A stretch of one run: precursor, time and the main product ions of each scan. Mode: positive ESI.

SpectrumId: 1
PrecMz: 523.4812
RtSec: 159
#ProductMz;relative abundance (%)
224.8717;100
268.2725;27
281.1464;13
282.1161;18
481.2301;56
504.9591;27

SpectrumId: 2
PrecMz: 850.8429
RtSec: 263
#ProductMz;relative abundance (%)
396.0957;23
397.0058;14
397.2220;5
399.1470;5
443.0533;5
509.0847;4
523.4321;6
559.2640;5
560.2287;9
670.5256;3
673.3972;5
685.5216;4
704.3989;100
705.4069;85
705.8635;6
706.3920;46
746.8032;5
788.9634;11
812.8972;6
813.8036;6
816.3666;7
833.1778;4

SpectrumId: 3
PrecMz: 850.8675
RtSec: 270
#ProductMz;relative abundance (%)
252.8963;23
395.9372;75
396.1770;47
415.1154;48
439.9280;79
467.7476;43
580.0850;26
613.3971;98
664.0844;26
704.3315;100
705.3895;80
706.2227;64
740.9908;62
790.5225;31
798.3027;23
812.9554;77
813.1409;76
816.4279;40
829.6819;27
831.9990;33
832.1830;33
848.4904;26

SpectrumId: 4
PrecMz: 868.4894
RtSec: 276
#ProductMz;relative abundance (%)
376.2410;5
378.2095;8
414.1107;28
415.1768;17
576.3032;9
578.5220;9
659.0226;7
691.3675;8
695.3036;7
722.3129;100
722.5487;27
723.2963;73
724.3359;11
743.8030;8
796.8658;7
808.9980;7
809.1528;5
832.2100;7
850.3542;9
851.4348;19
866.3727;25
866.5125;9

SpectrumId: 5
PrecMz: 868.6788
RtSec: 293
#ProductMz;relative abundance (%)
380.1637;6
380.9777;6
396.3343;16
398.1034;37
399.1247;16
416.8905;6
515.0845;7
587.2381;11
706.4229;74
707.3984;48
708.3143;13
722.2910;51
722.6000;17
723.3586;34
832.4177;9
849.1162;9
850.5112;100
851.3913;50
851.5764;28
852.3626;28
852.5281;10
866.3957;8

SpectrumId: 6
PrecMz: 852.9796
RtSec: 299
#ProductMz;relative abundance (%)
380.1349;5
398.1253;24
399.1375;8
706.3858;100
706.7111;3
707.3813;79
707.7180;4
708.4210;20
709.4041;4

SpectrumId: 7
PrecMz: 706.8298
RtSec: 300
#ProductMz;relative abundance (%)
380.0116;5
380.2355;4
381.2721;4
398.1219;49
399.1456;23
400.1469;4
560.2673;100
561.2292;34
561.5228;3
562.1180;4

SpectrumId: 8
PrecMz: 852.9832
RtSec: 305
#ProductMz;relative abundance (%)
398.1990;27
399.1665;10
706.4563;100
707.3896;71
708.3875;24
709.4071;5

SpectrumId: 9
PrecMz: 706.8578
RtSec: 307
#ProductMz;relative abundance (%)
378.8536;5
380.1428;14
398.1517;51
399.0790;22
453.1180;5
560.2714;100
561.2648;41
562.2733;7
593.8883;4
660.0713;4

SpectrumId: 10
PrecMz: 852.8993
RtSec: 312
#ProductMz;relative abundance (%)
380.2217;7
398.0950;19
398.3115;6
399.1285;15
418.8968;5
543.4623;5
706.3623;100
706.5280;10
707.3613;84
708.4786;25
709.2878;6
709.5450;3
735.3972;3
762.2756;3
835.2540;4

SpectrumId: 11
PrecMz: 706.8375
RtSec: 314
#ProductMz;relative abundance (%)
215.9280;8
283.9589;4
365.9910;7
380.3065;6
398.1255;53
527.9940;11
532.9902;4
544.1772;4
560.2666;100
561.2290;51
562.2761;20
564.3970;11
570.1479;7
582.7720;10
588.0847;4
593.0530;5
635.0530;7
647.3664;5
671.1777;8
679.8976;5
687.1141;4
688.2972;16

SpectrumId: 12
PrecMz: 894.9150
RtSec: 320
#ProductMz;relative abundance (%)
398.1176;16
398.8969;21
427.3029;27
670.1157;22
706.3349;89
709.4287;24
734.3975;27
734.5993;21
748.5142;100
749.5508;21
751.3059;20
763.7722;19
765.3031;18
807.0797;25
808.5529;14
830.1787;16
834.3480;47
834.6347;22
835.4504;57
837.6486;15
846.0552;17
856.9731;28

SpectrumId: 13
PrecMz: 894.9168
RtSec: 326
#ProductMz;relative abundance (%)
339.1470;20
399.0929;13
459.1154;16
469.0220;16
518.8971;15
734.3976;44
735.3338;59
736.4927;23
748.2737;25
748.5014;33
749.4653;56
750.3225;22
750.5225;17
794.9935;16
802.9593;16
820.3340;14
834.4137;24
835.0755;22
835.4233;28
850.4909;17
862.4595;100
879.7092;20

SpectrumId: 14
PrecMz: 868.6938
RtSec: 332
#ProductMz;relative abundance (%)
252.1889;33
413.0567;100
414.8032;36
415.0359;33
578.0220;27
604.1785;37
666.9904;67
700.5845;42
709.3442;39
722.3579;27
759.9988;46
767.2025;47
797.4278;35
821.2407;31
832.1223;57
832.2877;49
834.3076;29
836.3655;43
848.9488;40
849.5013;71
850.3192;32
851.2859;50

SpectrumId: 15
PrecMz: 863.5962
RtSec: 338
#ProductMz;relative abundance (%)
425.0311;23
426.0870;6
443.0304;100
444.0560;18

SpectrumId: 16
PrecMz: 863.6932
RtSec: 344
#ProductMz;relative abundance (%)
320.9460;33
403.9694;30
424.9280;45
443.1486;100
638.5842;53
687.5222;31
728.9598;67
731.3660;21
732.3655;35
753.2768;74
755.2722;27
807.8656;22
816.4283;21
816.8647;21
818.6469;35
825.9312;58
827.4685;21
827.9317;61
828.8759;20
837.1776;29
843.6251;29
845.5252;24

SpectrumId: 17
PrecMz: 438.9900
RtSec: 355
#ProductMz;relative abundance (%)
278.9283;3
305.9424;11
306.9171;10
311.9762;4
340.2094;3
381.9689;4
403.0387;100
404.0226;19
411.0256;20
421.0154;5

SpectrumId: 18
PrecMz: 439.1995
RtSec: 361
#ProductMz;relative abundance (%)
250.1109;5
277.9733;22
305.9915;61
311.8410;62
335.9274;11
340.1471;22
381.0518;13
381.9861;8
400.9576;14
403.0266;91
403.2812;4
404.0222;48
411.0091;100
411.9282;76
421.0786;66
422.2081;13
423.0508;15

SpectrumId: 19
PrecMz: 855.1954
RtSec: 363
#ProductMz;relative abundance (%)
294.9277;26
405.6780;22
439.0343;81
439.9839;49
452.8968;42
481.7450;23
570.1467;24
650.9917;54
717.9586;34
743.3566;78
759.9331;35
772.0845;34
781.3339;27
794.7407;35
796.8995;30
808.1461;33
809.4030;100
816.9900;22
836.4000;42
837.0065;66
838.6905;26
853.5199;89

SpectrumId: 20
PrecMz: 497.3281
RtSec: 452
#ProductMz;relative abundance (%)
289.9280;10
312.0218;29
312.9592;34
338.9574;6
370.9555;100
423.0222;10
476.9907;14
477.2185;9
478.2078;8
479.1933;44
480.1864;47
483.3603;3

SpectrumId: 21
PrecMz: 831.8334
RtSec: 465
#ProductMz;relative abundance (%)
422.0848;34
426.9898;46
437.9695;29
438.1495;24
543.9600;26
564.7715;29
577.6152;22
627.1466;27
630.3745;27
676.0842;31
697.0220;51
710.9280;32
750.3827;64
752.5041;41
756.5349;37
768.2717;40
782.0596;39
801.3542;37
802.2950;32
803.4719;48
812.3728;73
815.4057;100

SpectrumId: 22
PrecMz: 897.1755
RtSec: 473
#ProductMz;relative abundance (%)
436.9668;100
437.9706;14
481.0821;10
482.0651;6
483.1254;6

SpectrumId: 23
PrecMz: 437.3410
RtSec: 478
#ProductMz;relative abundance (%)
198.0482;6
211.9854;5
229.1471;75
303.0146;100
415.2704;12
418.8971;94

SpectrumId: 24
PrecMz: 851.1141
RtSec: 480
#ProductMz;relative abundance (%)
397.9408;8
427.0060;47
428.0547;6
436.9468;100
438.0021;12
447.0719;5
457.7719;4
465.0317;7
532.0924;4
554.1156;4
577.3655;4
605.2092;4
636.2404;4
706.4276;7
745.2723;4
790.3475;6
803.3441;6
804.4946;5
821.1480;10
832.3720;9
833.6124;10
834.3295;7

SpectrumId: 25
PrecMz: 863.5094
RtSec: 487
#ProductMz;relative abundance (%)
396.9656;7
436.9357;100
437.8894;18
438.1595;6
458.9537;6
464.9592;9
478.0394;7
520.1434;14
676.2096;8
727.1158;9
732.3969;9
733.1159;10
801.6551;8
803.3660;7
812.4119;6
818.3382;8
821.4269;6
835.9877;7
845.1705;7
845.4710;9
846.1205;13
861.4280;7

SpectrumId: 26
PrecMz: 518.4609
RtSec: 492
#ProductMz;relative abundance (%)
183.9490;100
184.9532;7
500.1312;89
501.1220;21

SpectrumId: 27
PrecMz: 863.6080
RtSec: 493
#ProductMz;relative abundance (%)
277.1779;5
377.9092;8
436.9824;100
437.9318;8
510.9284;7
572.1159;6
641.4907;6
716.0859;9
761.4482;11
764.2520;5
782.3161;5
798.9610;8
802.0845;8
817.7115;9
825.9860;5
826.3805;6
827.3483;12
843.3035;7
844.2809;7
846.3291;11
847.4142;16
853.8035;9

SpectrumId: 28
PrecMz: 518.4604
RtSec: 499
#ProductMz;relative abundance (%)
183.9403;100
184.9980;6
384.0222;3
456.8653;3
480.1153;5
488.1776;4
492.0215;3
499.0879;5
500.1353;75
501.1489;16

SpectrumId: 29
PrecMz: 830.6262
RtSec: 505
#ProductMz;relative abundance (%)
281.8619;3
441.9780;11
443.0006;4
555.2092;3
556.1337;100
557.0945;28
812.4487;5
813.4700;5

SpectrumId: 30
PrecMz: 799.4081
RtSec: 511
#ProductMz;relative abundance (%)
411.0345;100
412.2120;4
436.9915;4
489.1472;5
534.2429;7
588.1644;13
598.3362;4
627.1157;6
659.1538;11
660.7471;5
702.1470;8
715.2089;3
724.3034;4
752.3975;5
753.2855;8
771.3040;4
779.3024;3
780.3301;5
781.3064;13
781.5434;9
782.3240;4
797.4279;12

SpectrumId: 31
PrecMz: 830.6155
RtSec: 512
#ProductMz;relative abundance (%)
358.9520;13
389.0655;11
431.0843;10
439.9905;10
442.0192;22
484.0216;12
555.1006;19
556.1230;100
557.0762;18
565.1785;10
565.9956;27
566.8661;10
586.5532;12
699.6157;10
713.1163;11
749.3224;20
750.1164;15
783.4607;15
785.0849;18
793.1168;18
796.3656;13
813.3596;10

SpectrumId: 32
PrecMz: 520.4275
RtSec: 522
#ProductMz;relative abundance (%)
183.9520;100
184.9389;6
502.1345;86
503.1314;27

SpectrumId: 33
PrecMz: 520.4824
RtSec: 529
#ProductMz;relative abundance (%)
183.9476;100
184.9649;3
502.1441;58
503.0678;15
503.2446;7
504.0680;3

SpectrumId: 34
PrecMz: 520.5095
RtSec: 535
#ProductMz;relative abundance (%)
183.9754;32
502.1935;100
503.1501;28

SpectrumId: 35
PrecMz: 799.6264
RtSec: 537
#ProductMz;relative abundance (%)
403.0532;65
422.9595;63
471.7719;39
515.1160;100
520.0317;56
559.1465;45
613.4907;38
646.4916;59
653.1471;51
654.1810;53
670.3045;62
682.6472;84
711.1793;43
715.8660;65
723.1818;59
738.3343;34
739.2408;43
741.2058;34
766.4601;50
780.3536;65
781.1074;59
782.2616;62

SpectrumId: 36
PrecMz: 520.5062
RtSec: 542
#ProductMz;relative abundance (%)
184.0024;27
236.9278;5
254.2405;6
257.8651;4
269.1156;6
270.8972;7
280.1315;12
297.2735;12
300.2405;6
314.9902;4
418.4910;9
418.9330;8
419.2780;4
421.8030;5
432.0217;12
436.9286;7
438.9138;10
458.9280;10
482.9598;8
501.7395;7
502.1738;100
504.0844;6

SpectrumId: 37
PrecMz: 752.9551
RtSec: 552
#ProductMz;relative abundance (%)
278.3031;13
283.0223;21
347.0551;22
369.2101;25
411.0219;14
414.9329;15
466.3044;14
467.2258;24
478.8967;18
522.8843;14
524.1227;27
623.2609;34
637.2089;41
637.3751;16
670.2108;17
692.4282;34
705.8975;14
717.4305;20
733.3672;29
735.4292;90
736.4221;100
751.3936;18

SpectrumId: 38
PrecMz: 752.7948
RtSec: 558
#ProductMz;relative abundance (%)
247.0222;24
322.2000;39
376.2324;25
390.6805;36
417.8866;31
435.0220;30
466.6540;37
535.9912;31
555.3037;24
613.1156;25
624.1729;46
635.3968;30
637.2410;37
658.3032;46
668.3032;24
670.6494;42
693.8342;30
733.2339;59
734.6219;24
735.4178;98
736.2556;100
751.2245;59

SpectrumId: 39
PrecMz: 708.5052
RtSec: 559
#ProductMz;relative abundance (%)
277.0217;47
320.0531;40
456.9905;39
464.0533;34
534.2408;25
548.9285;28
567.6802;54
579.1788;45
587.9617;38
621.3306;32
627.2880;44
647.9915;38
648.3277;38
651.0217;54
661.0532;29
666.4591;31
677.9925;39
689.4865;48
690.5119;36
691.1672;100
691.3937;34
692.2764;49

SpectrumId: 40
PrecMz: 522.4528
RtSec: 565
#ProductMz;relative abundance (%)
183.9696;100
184.9574;4
504.2121;86
505.1701;23

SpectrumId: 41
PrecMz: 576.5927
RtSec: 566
#ProductMz;relative abundance (%)
212.8969;61
235.0535;42
270.0532;80
330.9598;75
375.1495;100
394.8373;46
443.1156;43
447.0869;42
448.9589;45
455.0535;100
471.2480;59
492.9912;47
493.9524;90
494.9507;43
514.3972;42
517.1780;46
520.3992;53
553.6160;74
554.9907;48
559.0264;58
559.2314;94
559.9942;53

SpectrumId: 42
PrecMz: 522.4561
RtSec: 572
#ProductMz;relative abundance (%)
183.9178;54
283.0847;5
421.9906;10
434.9590;4
460.2091;4
478.2401;3
495.7725;5
498.7413;7
499.0346;4
500.4904;3
503.1779;6
504.2161;100
505.1894;19
506.3424;8

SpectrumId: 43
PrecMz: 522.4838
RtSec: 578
#ProductMz;relative abundance (%)
183.9842;28
184.8967;5
239.9593;7
280.1468;4
340.0673;3
377.1777;4
461.0222;4
503.2091;4
504.1481;100
505.2382;23
505.3706;4
505.9358;11
506.1039;5
520.4591;5

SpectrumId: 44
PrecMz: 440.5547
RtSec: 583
#ProductMz;relative abundance (%)
283.1622;29
284.0698;9
300.1543;12
301.1717;5
340.1510;100
341.1589;20
342.1377;5

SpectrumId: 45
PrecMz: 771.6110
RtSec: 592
#ProductMz;relative abundance (%)
270.9731;6
286.9250;8
314.9470;5
330.9562;10
346.9613;5
360.9873;6
375.0186;5
391.0129;4
418.9862;12
434.8954;8
463.0420;14
507.0863;34
508.0987;7
523.0377;21
525.1155;4
551.0988;11
645.2390;15
646.2424;7
685.2939;100
686.2672;37
687.2736;10
711.3345;6

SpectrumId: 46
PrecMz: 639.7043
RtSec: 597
#ProductMz;relative abundance (%)
257.0580;7
270.8961;13
287.0293;13
300.0643;5
302.9812;8
346.9732;14
359.9281;6
372.8703;8
375.0327;24
383.0218;9
388.9066;11
391.0143;17
418.9254;6
480.0853;7
513.0951;53
514.1222;25
514.2496;6
553.1456;100
554.1490;23
581.2037;8
592.0220;6
620.2280;8

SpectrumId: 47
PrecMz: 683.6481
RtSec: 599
#ProductMz;relative abundance (%)
244.9283;20
286.9813;18
300.1467;18
330.9234;43
375.0205;26
376.0531;21
390.2449;18
409.0848;20
418.9751;35
436.0849;19
540.6920;21
557.0612;33
557.2083;22
558.0222;22
559.0547;42
597.2366;100
598.0795;32
598.3203;18
599.3063;20
602.0795;99
603.0833;31
666.3344;20

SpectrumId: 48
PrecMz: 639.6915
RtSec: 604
#ProductMz;relative abundance (%)
265.9919;38
319.9905;39
331.0330;92
346.9784;38
347.8342;35
377.1466;39
394.0760;100
417.0219;36
439.9591;44
456.2093;31
497.1469;37
505.1158;34
513.1231;68
514.0320;57
514.2448;64
553.1708;61
554.2070;99
592.7408;41
594.9803;72
603.4389;35
620.2357;66
621.9988;72

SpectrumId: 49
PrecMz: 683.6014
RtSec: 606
#ProductMz;relative abundance (%)
268.9280;37
328.1780;33
340.8032;43
380.0248;34
397.9925;51
418.9882;52
443.1780;53
462.9280;30
469.0422;32
498.1154;31
556.8112;40
597.1721;99
598.2404;100
602.0787;69
639.4281;49
642.7293;33
664.1732;59
664.4073;35
665.3364;32
666.2082;36
667.3139;30
667.6505;38

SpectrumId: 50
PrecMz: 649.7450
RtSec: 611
#ProductMz;relative abundance (%)
252.0216;23
282.9290;16
350.0574;43
383.0030;22
395.1467;32
407.4600;19
438.0536;39
477.1779;32
481.0931;28
508.8969;23
515.1162;18
551.1481;100
554.6777;18
561.1279;28
567.1157;44
569.4637;15
590.0957;19
613.0876;19
625.2405;36
630.4327;20
632.3789;46
633.0427;20

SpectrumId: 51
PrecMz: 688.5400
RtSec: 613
#ProductMz;relative abundance (%)
256.7770;32
257.0943;21
277.0258;13
300.9290;21
307.1469;16
352.8489;30
410.9907;15
439.0222;16
447.0625;14
503.0436;38
503.2768;31
504.0221;11
549.3646;100
571.0997;17
584.2803;12
593.1780;11
606.2357;11
669.2783;23
670.6709;15
671.2789;80
671.4083;35
681.7334;18

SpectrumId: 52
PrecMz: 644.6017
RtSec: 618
#ProductMz;relative abundance (%)
220.9340;7
235.1782;7
257.0500;11
300.7748;7
308.9593;5
335.0541;10
346.9282;6
459.0452;11
459.9721;8
497.2442;7
539.2643;9
552.2053;5
562.0985;5
583.2278;20
584.1518;5
623.7102;9
624.9599;7
626.2924;8
626.7020;5
627.2670;100
627.5108;18
628.3824;12

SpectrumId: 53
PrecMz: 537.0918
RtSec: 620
#ProductMz;relative abundance (%)
200.2094;18
264.9593;40
312.8967;19
314.9285;49
348.9908;53
375.1160;40
395.0849;26
408.0853;15
422.1163;100
425.0529;39
455.2720;35
463.1464;32
471.5220;17
472.8026;16
475.2337;29
492.1471;28
492.9620;20
493.3391;27
517.0649;50
517.3588;49
518.2769;53
519.6781;38

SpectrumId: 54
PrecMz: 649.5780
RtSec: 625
#ProductMz;relative abundance (%)
178.8343;47
190.0844;46
210.9592;64
275.1198;35
350.0607;69
393.0529;32
396.9594;88
397.9282;41
428.6784;63
481.1158;32
491.0219;39
566.9730;54
571.7985;42
580.0084;36
587.2092;61
592.2625;45
604.3813;53
611.7739;100
631.2767;67
631.4590;46
632.2286;82
632.5112;42

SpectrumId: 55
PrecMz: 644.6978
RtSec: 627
#ProductMz;relative abundance (%)
207.8969;29
237.8347;28
305.9283;31
330.1155;37
342.0219;27
349.9668;62
387.1154;63
407.0148;33
458.9591;25
478.9908;29
491.0219;32
499.0849;30
501.9904;38
502.9906;27
504.2093;28
541.0844;30
561.9937;51
581.2085;27
588.3026;26
625.4309;28
627.3373;100
628.2720;45

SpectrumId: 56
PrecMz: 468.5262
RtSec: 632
#ProductMz;relative abundance (%)
311.1639;25
312.2054;11
326.1414;3
328.1187;9
368.1742;100
369.1888;26

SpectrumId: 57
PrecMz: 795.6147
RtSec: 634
#ProductMz;relative abundance (%)
313.1155;7
426.0695;8
487.0219;9
498.0844;8
502.9914;9
506.7406;9
570.1158;8
613.2378;100
614.2222;41
642.4595;7
655.2039;7
663.2100;7
704.1468;8
712.2137;10
712.4207;9
713.1882;12
750.3663;8
751.3655;9
776.3037;16
777.2865;14
778.3141;12
779.0845;10

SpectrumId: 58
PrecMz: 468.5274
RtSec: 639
#ProductMz;relative abundance (%)
204.0531;3
224.9591;5
252.8339;11
285.1761;3
306.9280;5
311.1993;18
312.0226;5
312.2292;17
328.0344;5
328.2447;9
329.3041;12
368.1643;100
369.2445;40
370.1466;10
373.0417;4
390.0845;8
409.1193;11
412.1146;7
449.0851;5
450.1787;9
451.2118;13

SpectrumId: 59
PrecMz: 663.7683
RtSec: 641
#ProductMz;relative abundance (%)
253.8293;4
256.8255;4
276.9877;5
278.9911;6
379.0246;4
419.1470;4
463.1237;5
481.0206;100
482.0404;29
495.0620;9
523.3354;49
524.4182;8
545.1783;4
551.1859;15
552.1631;4
605.3533;7
607.2515;19
608.2457;11
644.2081;6
646.4948;8
648.0143;9
663.7755;3

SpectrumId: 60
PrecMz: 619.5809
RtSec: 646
#ProductMz;relative abundance (%)
175.1155;13
221.8656;17
338.8340;14
349.0529;16
360.9905;14
369.1470;22
432.1155;20
436.2098;11
436.9232;100
437.1382;30
459.1156;20
499.0584;24
525.2402;16
536.7717;20
537.1506;19
538.1920;12
561.0532;11
574.2732;19
582.1779;13
599.7195;20
602.2094;40
603.3655;13

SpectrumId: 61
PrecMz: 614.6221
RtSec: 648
#ProductMz;relative abundance (%)
174.8966;4
190.0531;7
220.9284;4
246.9949;5
267.1156;5
300.0858;5
300.9594;5
315.1159;6
327.0122;11
327.9281;5
334.8654;4
415.0449;100
415.9829;20
531.4310;4
551.2407;5
553.2595;5
568.1991;8
578.2099;5
596.0225;5
596.2527;6
596.8654;7
597.3779;17

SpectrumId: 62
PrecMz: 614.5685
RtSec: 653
#ProductMz;relative abundance (%)
264.9292;18
284.9280;13
314.9428;27
326.9666;10
331.8897;13
334.9906;16
368.9947;15
370.9280;17
384.9920;24
414.9995;100
415.9072;38
421.1474;19
451.8031;11
460.9597;11
500.9684;16
553.0843;14
577.0854;12
595.3466;24
597.3066;80
598.4479;15
599.1785;15
612.6780;19

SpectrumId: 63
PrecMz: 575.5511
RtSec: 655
#ProductMz;relative abundance (%)
219.0531;19
303.0214;20
375.2347;25
381.1159;31
393.0720;100
394.0218;48
411.1154;24
411.9907;35
414.3030;29
418.0842;25
443.3029;26
446.9605;54
473.0357;54
476.2719;26
492.9001;32
494.9575;20
517.1779;30
521.8658;36
529.2029;26
531.3480;41
557.4603;26
560.2717;32

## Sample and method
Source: Fungi
Acquired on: amaZon X
Preparation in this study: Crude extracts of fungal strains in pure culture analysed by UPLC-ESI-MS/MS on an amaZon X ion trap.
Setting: root endosphere isolate
Method: UPLC-ESI-MS/MS, amaZon X
Material: crude extract of pure fungal culture
Project: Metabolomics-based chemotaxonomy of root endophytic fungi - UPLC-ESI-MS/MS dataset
